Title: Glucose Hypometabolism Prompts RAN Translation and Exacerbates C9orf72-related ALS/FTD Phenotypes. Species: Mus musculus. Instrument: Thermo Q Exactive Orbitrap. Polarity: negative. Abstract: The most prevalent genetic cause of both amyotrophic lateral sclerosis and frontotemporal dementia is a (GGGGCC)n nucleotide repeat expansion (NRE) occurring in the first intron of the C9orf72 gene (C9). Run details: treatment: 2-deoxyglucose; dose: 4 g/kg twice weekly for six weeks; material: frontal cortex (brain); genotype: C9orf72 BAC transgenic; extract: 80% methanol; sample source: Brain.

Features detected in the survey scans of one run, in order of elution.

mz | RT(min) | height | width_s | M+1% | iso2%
325.042 | 8.35 | 2.2e5 | 13 | 6 | -
162.019 | 8.35 | 1.0e5 | 132 | - | -
108.020 | 8.35 | 8.6e4 | 12 | - | -
280.103 | 8.35 | 8.1e4 | 11 | - | -
357.089 | 8.35 | 7.1e4 | 13 | - | -
343.053 | 8.35 | 5.9e4 | 18 | - | -
137.986 | 8.35 | 5.2e4 | 27 | - | -
159.030 | 8.35 | 4.5e4 | 25 | - | -
119.025 | 8.35 | 3.7e4 | 73 | - | -
209.989 | 8.35 | 3.6e4 | 11 | - | -
159.077 | 8.35 | 2.9e4 | 7 | - | -
122.025 | 8.37 | 1.9e5 | 26 | - | -
322.114 | 8.37 | 1.4e5 | 13 | - | -
344.029 | 8.37 | 1.0e5 | 12 | - | -
154.087 | 8.37 | 4.9e4 | 126 | - | -
271.068 | 8.37 | 4.9e4 | 7 | - | -
204.087 | 8.37 | 4.6e4 | 11 | - | -
149.024 | 8.37 | 3.9e4 | 121 | - | -
326.018 | 8.37 | 3.1e4 | 7 | - | -
150.018 | 8.37 | 2.9e4 | 21 | - | -
345.141 | 8.37 | 2.9e4 | 10 | - | -
176.035 | 8.37 | 2.6e4 | 39 | - | -
138.030 | 8.37 | 2.5e4 | 33 | - | -
319.078 | 8.39 | 2.4e5 | 12 | - | -
151.020 | 8.39 | 1.5e5 | 13 | - | -
375.115 | 8.39 | 1.3e5 | 21 | 20 | -
311.062 | 8.39 | 8.1e4 | 10 | - | -
147.066 | 8.39 | 6.7e4 | 16 | - | -
89.037 | 8.39 | 5.6e4 | 23 | - | -
220.996 | 8.39 | 5.6e4 | 46 | - | -
391.019 | 8.39 | 4.1e4 | 11 | - | -
304.056 | 8.39 | 3.6e4 | 8 | - | -
92.975 | 8.39 | 3.5e4 | 7 | - | -
292.041 | 8.39 | 3.4e4 | 12 | - | -
113.989 | 8.39 | 2.7e4 | 58 | - | -
133.051 | 8.39 | 2.6e4 | 6 | - | -
304.035 | 8.41 | 2.8e5 | 11 | 10 | -
142.020 | 8.41 | 1.9e5 | 34 | - | -
89.140 | 8.41 | 5.7e4 | 6 | - | -
286.024 | 8.41 | 4.7e4 | 7 | - | -
104.043 | 8.41 | 3.3e4 | 29 | - | -
100.040 | 8.41 | 3.2e4 | 80 | - | -
215.025 | 8.41 | 3.1e4 | 7 | - | -
229.000 | 8.41 | 3.0e4 | 13 | - | -
384.051 | 8.41 | 2.2e4 | 8 | - | -
368.027 | 8.41 | 2.2e4 | 10 | - | -
89.003 | 8.43 | 2.0e5 | 7 | - | -
210.038 | 8.43 | 2.0e5 | 13 | - | -
155.009 | 8.43 | 1.2e5 | 7 | - | -
149.045 | 8.43 | 9.6e4 | 22 | - | -
376.091 | 8.43 | 7.3e4 | 11 | - | -
129.032 | 8.43 | 7.0e4 | 11 | - | -
176.056 | 8.43 | 6.9e4 | 13 | - | -
260.062 | 8.43 | 3.5e4 | 15 | - | -
374.992 | 8.43 | 2.6e4 | 12 | - | -
157.025 | 8.43 | 2.6e4 | 8 | - | -
257.078 | 8.43 | 2.4e4 | 5 | - | -
123.902 | 8.45 | 3.1e5 | 123 | - | -
135.971 | 8.45 | 2.2e5 | 28 | - | -
189.004 | 8.45 | 1.5e5 | 28 | - | -
125.900 | 8.45 | 9.0e4 | 11 | - | -
279.060 | 8.45 | 6.6e4 | 7 | - | -
321.051 | 8.45 | 6.6e4 | 6 | - | -
256.236 | 8.45 | 3.1e4 | 24 | - | -
379.977 | 8.45 | 3.0e4 | 7 | - | -
159.102 | 8.45 | 3.0e4 | 77 | - | -
221.024 | 8.45 | 3.0e4 | 15 | - | -
303.000 | 8.45 | 3.0e4 | 10 | - | -
292.031 | 8.45 | 2.7e4 | 18 | - | -
381.031 | 8.45 | 2.4e4 | 11 | - | -
302.000 | 8.47 | 3.2e5 | 12 | - | -
407.175 | 8.47 | 1.8e5 | 13 | 13 | -
89.047 | 8.47 | 1.5e5 | 7 | - | -
305.085 | 8.47 | 6.7e4 | 23 | - | -
139.015 | 8.47 | 5.6e4 | 90 | - | -
271.105 | 8.47 | 3.3e4 | 32 | - | -
158.126 | 8.47 | 3.1e4 | 24 | - | -
387.088 | 8.47 | 2.8e4 | 10 | - | -
284.267 | 8.47 | 2.5e4 | 17 | - | -
119.000 | 8.47 | 2.5e4 | 28 | - | -
303.997 | 8.47 | 2.2e4 | 6 | - | -
120.038 | 8.49 | 3.0e5 | 203 | - | -
415.109 | 8.49 | 3.7e4 | 11 | - | -
224.023 | 8.49 | 3.2e4 | 12 | - | -
194.906 | 8.49 | 3.2e4 | 5 | - | -
193.024 | 8.49 | 3.0e4 | 10 | - | -
202.072 | 8.49 | 3.0e4 | 13 | - | -
213.026 | 8.49 | 2.2e4 | 13 | - | -
347.036 | 8.51 | 1.9e5 | 7 | 13 | -
307.043 | 8.51 | 9.3e4 | 8 | - | -
313.931 | 8.51 | 3.6e4 | 6 | - | -
171.020 | 8.51 | 3.6e4 | 33 | - | -
227.201 | 8.51 | 2.2e4 | 24 | - | -
225.007 | 8.53 | 9.8e4 | 11 | - | -
302.122 | 8.53 | 5.9e4 | 8 | - | -
379.099 | 8.53 | 5.5e4 | 12 | - | -
347.154 | 8.53 | 3.7e4 | 11 | - | -
253.093 | 8.55 | 1.0e5 | 12 | - | -
213.013 | 8.55 | 4.0e4 | 6 | - | -
323.036 | 8.55 | 3.5e4 | 6 | - | -
329.026 | 8.55 | 2.9e4 | 6 | - | -
218.139 | 8.55 | 2.2e4 | 6 | - | -
110.036 | 8.55 | 2.1e4 | 32 | - | -
349.125 | 8.57 | 1.8e5 | 7 | 17 | -
455.157 | 8.57 | 1.7e5 | 8 | 21 | -
131.010 | 8.57 | 5.2e4 | 10 | - | -
193.072 | 8.57 | 4.8e4 | 11 | - | -
250.129 | 8.57 | 4.5e4 | 10 | - | -
454.161 | 8.57 | 3.3e4 | 10 | - | -
116.043 | 8.57 | 2.5e4 | 24 | - | -
142.014 | 8.57 | 2.5e4 | 25 | - | -
183.027 | 8.57 | 2.2e4 | 7 | - | -
281.107 | 8.59 | 3.1e5 | 6 | - | -
145.050 | 8.59 | 2.9e5 | 17 | 7 | -
347.025 | 8.59 | 2.4e5 | 9 | 17 | -
127.040 | 8.59 | 1.4e5 | 18 | - | -
174.012 | 8.59 | 1.4e5 | 55 | - | -
327.056 | 8.59 | 1.2e5 | 9 | - | -
220.082 | 8.59 | 1.2e5 | 9 | - | -
280.103 | 8.59 | 1.1e5 | 7 | - | -
364.052 | 8.59 | 1.0e5 | 7 | - | -
187.061 | 8.59 | 7.2e4 | 12 | - | -
252.145 | 8.59 | 5.5e4 | 7 | - | -
189.088 | 8.59 | 5.4e4 | 9 | - | -
397.098 | 8.59 | 4.6e4 | 17 | - | -
191.039 | 8.59 | 4.5e4 | 10 | - | -
139.040 | 8.59 | 4.5e4 | 17 | - | -
283.103 | 8.59 | 3.8e4 | 7 | - | -
326.060 | 8.59 | 3.4e4 | 6 | - | -
411.161 | 8.59 | 3.4e4 | 7 | - | -
97.029 | 8.59 | 3.3e4 | 13 | - | -
196.074 | 8.59 | 3.2e4 | 5 | - | -
206.103 | 8.61 | 2.8e5 | 11 | 11 | -
175.025 | 8.61 | 1.9e5 | 7 | - | -
89.003 | 8.61 | 1.8e5 | 7 | - | -
263.097 | 8.61 | 9.8e4 | 6 | - | -
198.090 | 8.61 | 7.8e4 | 5 | - | -
308.099 | 8.61 | 5.9e4 | 7 | - | -
89.140 | 8.61 | 4.1e4 | 7 | - | -
175.061 | 8.61 | 3.6e4 | 12 | - | -
99.045 | 8.61 | 3.4e4 | 107 | - | -
163.061 | 8.61 | 3.4e4 | 25 | - | -
361.089 | 8.61 | 3.2e4 | 9 | - | -
310.114 | 8.61 | 2.7e4 | 5 | - | -
169.050 | 8.61 | 2.5e4 | 22 | - | -
204.124 | 8.61 | 2.5e4 | 9 | - | -
219.098 | 8.61 | 2.2e4 | 6 | - | -
194.103 | 8.63 | 2.0e5 | 9 | - | -
135.031 | 8.63 | 7.5e4 | 16 | - | -
228.083 | 8.63 | 6.3e4 | 7 | - | -
269.087 | 8.63 | 4.0e4 | 9 | - | -
219.977 | 8.63 | 3.5e4 | 9 | - | -
123.989 | 8.63 | 3.1e4 | 15 | - | -
89.036 | 8.63 | 3.1e4 | 12 | - | -
411.131 | 8.63 | 2.9e4 | 7 | - | -
266.088 | 8.63 | 2.7e4 | 6 | - | -
126.056 | 8.63 | 2.6e4 | 61 | - | -
272.062 | 8.65 | 6.0e4 | 12 | - | -
272.026 | 8.65 | 3.9e4 | 12 | - | -
157.012 | 8.65 | 2.8e4 | 28 | - | -
404.156 | 8.65 | 2.1e4 | 10 | - | -
143.991 | 8.67 | 8.2e4 | 13 | - | -
343.187 | 8.67 | 5.3e4 | 9 | - | -
282.010 | 8.67 | 3.1e4 | 23 | - | -
206.046 | 8.67 | 2.1e4 | 15 | - | -
146.966 | 8.69 | 3.2e5 | 6 | - | -
242.052 | 8.69 | 2.2e5 | 14 | - | -
203.990 | 8.69 | 4.1e4 | 20 | - | -
265.044 | 8.69 | 3.6e4 | 9 | - | -
299.073 | 8.69 | 2.5e4 | 7 | - | -
129.976 | 8.69 | 2.4e4 | 6 | - | -
195.044 | 8.69 | 2.3e4 | 12 | - | -
256.086 | 8.71 | 9.2e4 | 20 | - | -
237.950 | 8.71 | 2.9e4 | 20 | - | -
300.020 | 8.71 | 2.9e4 | 21 | - | -
141.985 | 8.71 | 2.5e4 | 21 | - | -
185.057 | 8.71 | 2.4e4 | 37 | - | -
89.046 | 8.73 | 1.8e5 | 11 | - | -
187.010 | 8.73 | 1.1e5 | 19 | - | -
80.975 | 8.73 | 8.8e4 | 20 | - | -
254.026 | 8.73 | 4.0e4 | 9 | - | -
82.972 | 8.73 | 3.9e4 | 22 | - | -
366.993 | 8.73 | 2.4e4 | 19 | - | -
142.983 | 8.73 | 2.2e4 | 16 | - | -
188.972 | 8.75 | 1.6e5 | 14 | - | -
135.031 | 8.75 | 7.7e4 | 5 | - | -
248.054 | 8.75 | 6.6e4 | 12 | - | -
160.977 | 8.75 | 5.7e4 | 21 | - | -
236.953 | 8.75 | 4.6e4 | 11 | - | -
255.012 | 8.75 | 3.6e4 | 14 | - | -
360.130 | 8.75 | 2.4e4 | 10 | - | -
262.069 | 8.77 | 1.4e5 | 14 | - | -
215.033 | 8.77 | 9.9e4 | 15 | - | -
313.931 | 8.77 | 9.8e4 | 20 | - | -
354.083 | 8.77 | 5.9e4 | 12 | - | -
383.122 | 8.77 | 5.5e4 | 9 | - | -
372.093 | 8.77 | 5.2e4 | 14 | - | -
283.029 | 8.77 | 4.5e4 | 17 | - | -
199.072 | 8.77 | 3.9e4 | 10 | - | -
344.073 | 8.77 | 3.6e4 | 12 | - | -
